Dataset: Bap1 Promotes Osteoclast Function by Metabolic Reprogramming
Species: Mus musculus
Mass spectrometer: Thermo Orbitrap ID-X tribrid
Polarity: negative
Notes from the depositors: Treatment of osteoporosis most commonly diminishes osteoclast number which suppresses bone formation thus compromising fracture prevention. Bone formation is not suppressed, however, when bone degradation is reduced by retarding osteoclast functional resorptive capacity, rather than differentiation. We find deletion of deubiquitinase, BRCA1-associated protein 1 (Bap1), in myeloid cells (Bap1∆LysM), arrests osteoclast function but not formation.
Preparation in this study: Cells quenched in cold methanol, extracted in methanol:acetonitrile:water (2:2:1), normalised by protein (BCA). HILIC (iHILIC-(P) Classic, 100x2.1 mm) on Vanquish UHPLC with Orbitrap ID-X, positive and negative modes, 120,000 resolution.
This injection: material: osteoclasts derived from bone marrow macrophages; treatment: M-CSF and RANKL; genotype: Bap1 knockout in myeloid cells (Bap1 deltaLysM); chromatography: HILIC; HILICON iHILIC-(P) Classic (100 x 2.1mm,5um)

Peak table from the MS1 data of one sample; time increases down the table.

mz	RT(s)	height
132.030	439	8.2e3
530.174	439	5.7e3
221.060	439	5.3e3
257.240	439	2.1e3
755.075	439	2.0e3
344.110	439	2.0e3
240.019	439	1.9e3
162.031	439	1.6e3
131.046	439	1.3e3
123.902	441	2.3e4
130.087	441	2.2e4
629.136	441	2.0e4
118.998	441	1.2e4
156.946	441	9.2e3
319.044	441	7.2e3
170.997	441	4.1e3
685.004	441	3.8e3
308.099	441	3.8e3
122.036	441	1.9e3
191.020	441	1.8e3
126.020	441	1.7e3
270.102	441	1.5e3
148.044	441	1.4e3
259.119	441	1.3e3
167.046	441	1.2e3
93.009	443	3.6e4
88.040	443	3.0e4
173.009	443	1.9e4
587.030	443	1.5e4
324.037	443	6.7e3
282.522	443	6.5e3
649.084	443	3.9e3
283.098	443	2.8e3
522.043	443	2.7e3
453.020	443	2.6e3
107.036	443	2.4e3
278.034	443	2.1e3
90.028	443	1.5e3
160.061	443	1.5e3
324.539	443	1.1e3
202.079	443	1.1e3
123.902	445	1.6e4
155.071	445	2.6e3
493.206	445	2.5e3
155.083	445	1.2e3
108.020	445	1.2e3
130.087	447	1.9e4
76.970	447	9.4e3
362.037	447	4.8e3
362.067	447	3.9e3
133.041	447	2.2e3
90.513	447	1.5e3
368.066	447	1.4e3
177.067	447	1.2e3
384.033	449	2.1e4
180.522	449	1.6e4
725.112	449	1.2e4
363.048	449	1.1e4
85.030	449	9.7e3
91.040	449	9.1e3
289.116	449	8.0e3
469.052	449	7.9e3
460.029	449	7.1e3
285.132	449	6.2e3
747.094	449	3.8e3
282.084	449	3.3e3
440.027	449	2.9e3
202.120	449	2.9e3
184.002	449	2.5e3
482.008	449	2.5e3
400.007	449	1.9e3
406.014	449	1.8e3
296.123	449	1.7e3
90.514	449	1.6e3
129.019	451	2.8e4
111.009	451	7.1e3
173.014	451	1.8e3
469.054	452	6.4e3
92.034	452	1.2e3
130.062	452	1.2e3
270.029	454	2.9e4
112.052	454	2.8e4
130.087	454	2.2e4
101.025	454	1.0e4
154.966	454	8.5e3
99.926	454	6.6e3
117.929	454	4.4e3
235.954	454	4.3e3
206.067	454	1.8e3
133.052	454	1.8e3
167.058	454	1.7e3
97.030	454	1.4e3
68.996	454	1.2e3
194.906	456	2.2e4
100.986	456	1.9e4
93.001	456	1.6e4
147.030	456	5.8e3
272.884	456	3.9e3
536.070	456	2.6e3
118.927	456	1.5e3
267.233	456	1.4e3
121.041	458	1.6e4
425.081	458	9.9e3
457.072	458	6.1e3
138.971	458	5.2e3
241.060	458	4.3e3
93.019	458	3.7e3
96.985	458	2.4e3
458.031	458	2.2e3
145.052	458	1.3e3
128.072	458	1.2e3
130.087	460	1.9e4
312.008	460	1.4e4
88.004	460	8.5e3
390.982	460	7.9e3
210.034	460	5.2e3
269.015	460	2.4e3
424.977	460	2.2e3
110.036	460	2.2e3
138.988	460	1.8e3
209.976	460	1.6e3
318.094	460	1.2e3
151.061	460	1.2e3
300.040	462	2.3e4
288.950	462	6.4e3
118.999	462	3.9e3
200.965	462	2.5e3
645.581	462	2.5e3
100.934	462	1.8e3
186.965	462	1.8e3
389.985	462	1.8e3
132.995	462	1.2e3
152.046	462	1.2e3
262.953	464	1.3e4
146.046	464	1.0e4
261.073	464	1.0e4
210.972	464	8.5e3
275.089	464	3.7e3
171.910	464	3.7e3
270.939	464	2.1e3
196.939	464	1.9e3
134.895	464	1.8e3
155.083	464	1.3e3
336.327	464	1.2e3
190.036	466	1.3e4
95.980	466	1.2e4
243.062	466	7.5e3
166.957	466	3.1e3
287.953	466	1.5e3
89.025	468	2.5e4
489.054	468	1.0e4
468.560	468	4.3e3
868.298	468	4.1e3
266.034	468	3.6e3
130.062	468	1.5e3
171.031	468	1.1e3
194.906	470	2.5e4
194.927	470	1.3e4
203.104	470	5.0e3
236.023	470	3.1e3
868.285	470	2.1e3
133.052	470	1.3e3
192.911	470	1.3e3
505.988	472	2.2e4
118.942	472	1.9e4
338.066	472	1.4e4
97.959	472	6.5e3
195.906	472	3.3e3
79.957	472	2.5e3
158.934	472	1.9e3
180.942	472	1.6e3
260.873	472	1.5e3
134.916	472	1.3e3
252.491	472	1.3e3
174.937	474	2.2e4
252.915	474	1.5e4
216.909	474	1.1e4
196.923	474	8.0e3
98.964	474	6.7e3
95.952	474	3.1e3
527.956	474	3.0e3
218.944	474	2.2e3
303.131	474	1.8e3
156.927	474	1.8e3
645.093	474	1.6e3
263.476	474	1.5e3
143.915	474	1.4e3
94.001	474	1.2e3
270.926	475	1.6e4
194.937	475	5.1e3
184.986	475	2.4e3
238.891	475	1.9e3
271.925	475	1.5e3
309.507	477	2.0e4
156.946	477	1.2e4
96.962	477	9.3e3
665.217	477	5.2e3
840.039	477	3.9e3
293.534	477	3.0e3
348.902	477	1.6e3
